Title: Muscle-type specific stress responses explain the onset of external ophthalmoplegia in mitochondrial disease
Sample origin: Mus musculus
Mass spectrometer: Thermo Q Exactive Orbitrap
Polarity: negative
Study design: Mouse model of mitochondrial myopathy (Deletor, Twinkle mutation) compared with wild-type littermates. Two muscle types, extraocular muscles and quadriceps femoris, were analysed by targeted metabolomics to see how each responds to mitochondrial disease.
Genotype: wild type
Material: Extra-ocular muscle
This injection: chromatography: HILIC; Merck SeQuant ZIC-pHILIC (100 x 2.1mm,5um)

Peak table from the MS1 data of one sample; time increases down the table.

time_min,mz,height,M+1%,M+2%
4.19,77.040,7.7e5,-,-
4.19,203.093,7.5e5,-,-
4.19,187.109,7.4e5,-,-
4.19,73.030,7.2e5,-,-
4.19,146.028,7.0e5,-,-
4.19,133.051,7.0e5,-,-
4.19,208.065,6.9e5,-,-
4.19,241.083,6.7e5,-,-
4.19,200.129,6.5e5,-,-
4.19,201.077,6.4e5,-,-
4.19,173.046,6.1e5,-,-
4.19,122.038,6.1e5,-,-
4.19,202.109,6.0e5,-,-
4.19,130.033,5.8e5,-,-
4.19,210.008,5.8e5,-,-
4.19,187.061,5.4e5,-,-
4.19,208.075,5.3e5,-,-
4.19,173.082,5.3e5,-,-
4.19,180.034,5.1e5,-,-
4.19,217.108,4.9e5,-,-
4.19,135.074,4.6e5,-,-
4.19,142.051,4.6e5,-,-
4.19,251.104,4.1e5,-,-
4.19,169.087,4.1e5,-,-
4.19,183.103,3.9e5,-,-
4.19,221.093,3.8e5,-,-
4.19,93.035,3.6e5,-,-
4.19,231.087,3.5e5,-,-
4.19,273.171,3.3e5,-,-
4.19,128.035,3.2e5,-,-
4.19,177.023,2.9e5,-,-
4.19,167.071,2.7e5,-,-
4.19,183.033,2.5e5,-,-
4.19,213.077,2.3e5,-,-
4.19,183.066,2.2e5,-,-
4.19,213.125,2.1e5,-,-
4.19,251.113,2.1e5,-,-
4.21,217.119,9.0e5,-,-
4.21,85.030,8.9e5,-,-
4.21,212.990,6.7e5,-,-
4.21,75.045,3.5e5,-,-
4.21,71.014,2.4e5,-,-
4.21,111.009,2.4e5,-,-
4.23,175.072,1.8e6,-,-
4.23,137.036,1.1e6,-,-
4.23,229.145,9.9e5,-,-
4.23,114.069,9.4e5,-,-
4.23,228.051,5.0e5,-,-
4.23,138.056,3.4e5,-,-
4.23,114.056,1.8e5,-,-
4.24,133.992,7.2e5,-,-
4.24,207.087,4.6e5,-,-
4.24,258.146,3.6e5,-,-
4.26,60.981,4.2e6,-,-
4.26,61.006,3.3e6,-,-
4.26,58.030,2.3e6,-,-
4.26,192.034,1.3e6,-,-
4.26,151.051,3.3e5,-,-
4.26,275.088,2.5e5,-,-
4.30,317.124,1.9e6,15,-
4.30,158.058,1.4e6,24,-
4.32,115.040,3.3e6,7,-
4.32,60.980,2.9e6,-,-
4.32,60.987,1.1e6,-,-
4.32,153.032,2.3e5,-,-
4.32,158.046,2.0e5,-,-
4.32,156.067,1.4e5,-,-
4.34,197.058,1.7e6,-,-
4.34,172.098,9.6e5,-,-
4.34,96.970,1.3e5,-,-
4.36,103.040,1.6e6,-,-
4.36,162.023,4.1e5,-,-
4.36,113.036,3.4e5,-,-
4.36,129.092,1.9e5,-,-
4.38,62.997,4.9e6,-,-
4.40,133.051,1.7e5,-,-
4.42,159.030,2.1e5,-,-
4.46,204.067,6.3e5,-,-
4.46,353.145,6.0e5,-,-
4.46,187.109,2.6e5,-,-
4.48,61.005,4.7e6,-,-
4.48,119.071,3.2e6,-,-
4.48,168.067,7.3e5,-,-
4.48,241.217,2.4e5,-,-
4.48,150.056,1.4e5,-,-
4.52,60.980,4.8e6,-,-
4.52,199.170,1.7e5,-,-
4.54,60.991,2.2e6,-,-
4.54,60.998,1.2e6,-,-
4.56,61.006,5.0e6,-,-
4.56,212.002,3.9e6,10,-
4.56,60.980,2.9e6,-,-
4.56,60.988,1.3e6,-,-
4.56,168.999,3.8e5,-,-
4.56,120.075,2.3e5,-,-
4.56,169.098,2.2e5,-,-
4.56,117.020,1.5e5,-,-
4.57,87.009,3.9e6,-,-
4.57,60.981,1.6e6,-,-
4.57,143.035,4.9e5,-,-
4.57,239.140,1.5e5,-,-
4.59,60.988,1.4e6,-,-
4.61,157.087,2.0e5,-,-
4.63,59.996,2.3e5,-,-
4.65,99.046,1.0e6,-,-
4.65,57.975,6.2e5,-,-
4.65,160.062,1.4e5,-,-
4.67,187.061,4.0e5,-,-
4.69,179.035,1.6e5,-,-
4.69,171.139,1.4e5,-,-
4.71,133.051,2.7e5,-,-
4.71,60.968,2.0e5,-,-
4.71,117.056,1.5e5,-,-
4.71,90.028,1.3e5,-,-
4.73,281.099,3.2e5,-,-
4.75,437.214,6.4e5,-,-
4.75,199.170,1.9e5,-,-
4.75,93.035,1.3e5,-,-
4.77,88.012,3.0e5,-,-
4.77,177.041,2.4e5,-,-
4.79,60.981,2.4e6,-,-
4.79,131.071,4.1e5,-,-
4.79,88.041,3.9e5,-,-
4.79,60.021,2.5e5,-,-
4.79,122.033,1.3e5,-,-
4.81,61.006,4.6e6,-,-
4.81,111.009,2.3e5,-,-
4.83,60.980,4.9e6,-,-
4.85,438.218,1.7e5,-,-
4.85,91.649,1.3e5,-,-
4.87,145.051,1.3e6,-,-
4.91,132.012,1.9e5,-,-
4.93,330.087,7.0e5,-,-
4.93,80.965,4.5e5,-,-
4.93,173.046,2.1e5,-,-
4.93,220.108,1.2e5,-,-
4.95,110.976,1.7e6,-,-
4.97,101.025,1.8e5,-,-
4.98,426.286,3.3e5,-,-
5.00,159.066,1.7e5,-,-
5.00,241.217,1.7e5,-,-
5.02,130.051,4.8e5,-,-
5.02,71.014,1.7e5,-,-
5.04,89.025,3.3e6,-,-
5.04,180.034,2.7e5,-,-
5.08,111.020,4.0e6,5,-
5.08,120.997,1.2e5,-,-
5.10,117.020,2.7e5,-,-
5.12,102.056,2.4e5,-,-
5.16,223.119,5.6e5,-,-
5.18,134.047,2.5e6,-,-
5.18,60.982,7.8e5,-,-
5.18,171.103,1.9e5,-,-
5.18,130.023,1.4e5,-,-
5.20,215.129,3.0e5,-,-
5.20,327.128,2.0e5,-,-
5.22,189.004,2.0e5,-,-
5.24,60.997,1.1e6,-,-
5.26,60.930,2.7e5,-,-
5.26,59.997,2.1e5,-,-
5.26,61.057,1.5e5,-,-
5.28,190.018,2.7e5,-,-
5.30,239.140,1.3e5,-,-
5.32,326.125,1.0e6,-,-
5.32,203.104,1.5e5,-,-
5.34,60.980,2.9e6,-,-
5.34,166.018,2.7e6,-,-
5.34,91.040,2.5e5,-,-
5.34,60.021,2.2e5,-,-
5.34,161.046,2.1e5,-,-
5.36,61.005,1.7e6,-,-
5.36,96.970,1.6e5,-,-
5.38,301.093,1.9e5,-,-
5.39,61.006,5.0e6,-,-
5.39,266.089,1.9e6,13,-
5.41,307.112,1.6e5,-,-
5.43,103.040,1.6e6,-,-
5.43,91.029,3.8e5,-,-
5.43,135.044,2.5e5,-,-
5.43,417.116,1.9e5,-,-
5.45,163.061,3.5e5,-,-
5.45,164.072,3.1e5,-,-
5.47,61.006,3.0e6,-,-
5.49,60.997,1.0e6,-,-
5.51,61.006,4.8e6,-,-
5.51,60.988,1.2e6,-,-
5.51,119.071,1.9e5,-,-
5.55,89.002,8.3e5,-,-
5.55,196.029,4.9e5,-,-
5.55,169.098,1.4e5,-,-
5.57,89.047,9.2e5,-,-
5.57,94.991,9.2e5,-,-
5.57,142.051,3.6e5,-,-
5.57,86.025,2.2e5,-,-
5.59,307.113,2.0e5,-,-
5.59,158.082,1.7e5,-,-
5.59,72.009,1.4e5,-,-
5.61,61.006,4.6e6,-,-
5.63,315.085,4.1e5,-,-
5.63,60.021,1.4e5,-,-
